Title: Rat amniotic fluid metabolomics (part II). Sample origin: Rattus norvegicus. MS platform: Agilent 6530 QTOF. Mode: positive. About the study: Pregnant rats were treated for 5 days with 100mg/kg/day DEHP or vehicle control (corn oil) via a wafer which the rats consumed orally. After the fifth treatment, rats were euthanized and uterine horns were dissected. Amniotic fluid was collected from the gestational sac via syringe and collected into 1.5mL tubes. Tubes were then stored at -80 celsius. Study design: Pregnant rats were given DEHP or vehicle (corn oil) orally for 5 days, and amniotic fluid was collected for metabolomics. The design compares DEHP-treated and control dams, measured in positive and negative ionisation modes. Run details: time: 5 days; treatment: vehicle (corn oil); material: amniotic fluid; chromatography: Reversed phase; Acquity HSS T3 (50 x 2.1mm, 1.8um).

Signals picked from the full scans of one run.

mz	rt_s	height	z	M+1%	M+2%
143.996	837	6.9e3	-	-	-
347.161	838	4.1e3	1	28	-
271.151	840	1.8e3	-	-	-
170.990	843	2.1e3	-	-	-
315.132	844	2.1e3	1	18	-
170.992	844	1.8e3	-	-	-
315.137	845	1.8e3	-	-	-
173.977	845	2.0e3	-	-	-
132.102	846	1.8e3	-	-	-
155.107	850	3.5e3	-	-	-
187.133	851	3.3e3	-	-	-
210.123	851	1.7e3	-	-	-
252.158	852	2.2e3	-	-	-
136.042	853	2.1e3	-	-	-
230.175	853	1.8e3	-	-	-
345.207	854	4.9e3	1	20	-
140.994	854	2.8e3	-	-	-
367.193	854	1.9e3	1	33	-
170.991	854	1.8e3	-	-	-
129.027	854	2.1e3	-	-	-
156.991	855	1.9e3	-	-	-
144.984	858	2.7e3	-	-	-
143.996	859	6.3e3	-	-	-
265.176	859	2.3e3	-	-	-
170.987	861	2.2e3	-	-	-
136.039	862	1.9e3	-	-	-
129.026	863	2.0e3	-	-	-
140.994	864	2.8e3	-	-	-
257.152	864	2.0e3	-	-	-
213.146	865	4.8e3	-	-	-
132.102	865	1.8e3	-	-	-
151.035	866	2.3e3	-	-	-
371.183	867	1.9e3	1	26	-
170.991	868	1.8e3	-	-	-
315.138	868	1.8e3	-	-	-
140.994	870	2.9e3	-	-	-
140.962	870	1.9e3	-	-	-
129.025	871	1.9e3	-	-	-
376.189	872	2.4e3	-	-	-
415.152	872	3.7e3	1	24	-
430.108	872	2.9e3	-	-	-
451.120	872	1.9e3	-	-	-
317.136	873	8.0e3	1	23	-
394.223	873	6.2e3	1	27	-
277.144	873	6.1e3	1	17	-
396.171	873	3.0e3	2	52	-
178.563	873	2.0e3	-	-	-
477.120	873	1.7e3	1	26	59
191.108	873	1.7e3	-	-	-
140.990	873	2.8e3	-	-	-
431.115	873	2.0e3	1	29	-
170.987	874	2.5e3	-	-	-
144.984	876	2.6e3	-	-	-
156.991	876	1.7e3	-	-	-
140.068	876	2.5e3	-	-	-
227.164	877	2.2e3	1	17	-
191.164	878	4.6e3	-	-	-
59.051	878	3.0e3	-	-	-
275.117	878	1.9e3	-	-	-
144.982	879	2.3e3	-	-	-
115.112	879	2.2e3	-	-	-
275.121	879	1.7e3	-	-	-
168.984	879	3.6e3	-	-	-
143.995	881	6.0e3	-	-	-
251.163	881	2.6e3	-	-	-
192.142	882	1.9e3	-	-	-
324.226	893	3.6e3	1	27	-
140.993	893	2.9e3	-	-	-
173.977	894	2.4e3	-	-	-
140.962	894	2.1e3	-	-	-
277.143	896	4.6e3	1	20	-
136.042	897	2.1e3	-	-	-
265.143	898	2.5e3	-	-	-
225.146	898	1.8e3	-	-	-
142.064	898	1.7e3	-	-	-
97.970	899	5.6e3	-	-	-
214.920	899	2.0e3	-	-	-
177.055	900	3.7e3	-	-	-
223.107	901	2.1e3	-	-	-
149.005	902	2.4e3	-	-	-
140.962	902	2.0e3	-	-	-
347.187	904	3.1e3	-	-	-
347.184	904	2.8e3	-	-	-
129.027	906	2.4e3	-	-	-
297.168	906	2.3e3	-	-	-
151.558	906	3.8e3	-	-	-
307.088	906	3.6e3	1	15	-
57.070	906	2.6e3	-	-	-
302.107	907	3.7e3	-	-	-
205.017	907	3.3e3	-	-	-
261.086	907	2.5e3	-	-	-
168.016	908	2.1e3	-	-	-
156.991	908	1.7e3	-	-	-
170.990	909	2.1e3	-	-	-
233.115	911	2.4e3	1	22	-
331.118	911	1.8e3	-	-	-
142.064	912	1.8e3	-	-	-
173.977	915	2.2e3	-	-	-
136.041	915	1.9e3	-	-	-
254.173	916	5.5e3	-	-	-
307.092	916	2.2e3	-	-	-
255.163	917	3.2e3	-	-	-
132.003	918	4.8e3	-	-	-
223.131	918	2.1e3	-	-	-
179.571	920	3.7e3	2	26	-
170.988	920	2.0e3	-	-	-
165.092	921	5.2e3	-	-	-
278.153	921	5.3e3	-	-	-
277.153	921	4.7e3	-	-	-
144.985	921	2.6e3	-	-	-
300.134	921	2.3e3	-	-	-
261.148	921	2.0e3	-	-	-
363.114	921	1.7e3	1	22	-
299.129	922	1.9e3	-	-	-
140.962	923	2.1e3	-	-	-
140.988	924	3.0e3	-	-	-
251.162	926	2.2e3	-	-	-
315.134	928	2.5e3	-	-	-
337.113	928	1.8e3	-	-	-
155.028	929	1.7e3	-	-	-
288.253	929	1.7e3	1	22	-
139.967	930	2.9e3	-	-	-
140.993	930	2.8e3	-	-	-
156.992	930	1.8e3	-	-	-
299.127	931	7.0e3	1	22	7
265.178	932	7.7e3	1	15	-
179.109	933	1.8e3	-	-	-
273.111	933	2.5e3	1	19	-
180.135	933	1.7e3	-	-	-
186.989	935	3.6e3	-	-	-
168.016	935	2.0e3	-	-	-
140.963	936	1.8e3	-	-	-
140.988	937	3.1e3	-	-	-
129.026	937	2.3e3	-	-	-
156.992	937	1.9e3	-	-	-
170.990	938	2.1e3	-	-	-
337.112	940	2.0e3	-	-	-
143.032	940	2.9e3	-	-	-
178.123	940	1.9e3	-	-	-
186.986	943	3.0e3	-	-	-
129.026	944	2.3e3	-	-	-
239.111	945	1.7e3	-	-	-
261.094	945	5.6e3	-	-	-
173.077	947	2.1e3	-	-	-
247.131	947	3.0e3	1	19	-
162.086	951	3.1e3	2	31	-
282.140	951	4.4e3	-	-	-
141.573	951	4.3e3	-	-	-
156.990	951	2.1e3	-	-	-
142.067	952	2.2e3	-	-	-
170.990	952	2.1e3	-	-	-
223.134	953	5.3e3	-	-	-
223.131	954	5.3e3	-	-	-
139.965	955	2.5e3	-	-	-
155.030	955	1.7e3	-	-	-
129.029	956	2.5e3	-	-	-
136.042	956	1.8e3	-	-	-
247.130	958	5.8e3	1	18	-
237.147	958	2.1e3	-	-	-
96.962	959	4.6e3	-	-	-
225.147	959	3.0e3	-	-	-
173.976	960	2.5e3	-	-	-
139.969	960	2.5e3	-	-	-
225.144	960	2.5e3	-	-	-
200.025	961	3.0e3	-	-	-
255.158	964	1.9e3	-	-	-
265.178	965	4.3e3	-	-	-
156.994	965	1.8e3	-	-	-
151.036	965	2.8e3	-	-	-
139.966	965	2.5e3	-	-	-
140.993	966	3.2e3	-	-	-
266.155	968	2.8e3	-	-	-
142.065	968	1.7e3	-	-	-
268.189	969	6.8e3	-	-	-
211.169	969	3.7e3	-	-	-
298.180	969	2.5e3	-	-	-
154.089	969	2.2e3	-	-	-
161.097	970	7.8e3	2	19	-
477.366	970	2.9e3	1	35	-
139.970	970	2.2e3	-	-	-
312.149	970	7.0e3	1	20	-
133.576	970	4.4e3	-	-	-
193.158	970	3.1e3	-	-	-
140.583	970	2.4e3	-	-	-
140.989	971	2.9e3	-	-	-
183.082	972	2.9e3	-	-	-
129.026	972	2.5e3	-	-	-
86.960	974	1.7e3	-	-	-
225.147	975	1.8e3	-	-	-
237.149	975	1.7e3	-	-	-
109.025	976	1.8e3	-	-	-
152.948	976	1.8e3	-	-	-
131.946	976	1.7e3	-	-	-
136.039	977	2.0e3	-	-	-
139.967	979	2.5e3	-	-	-
140.995	980	3.2e3	-	-	-
129.025	980	2.6e3	-	-	-
249.184	981	2.8e3	-	-	-
156.991	981	2.1e3	-	-	-
142.064	981	1.8e3	-	-	-
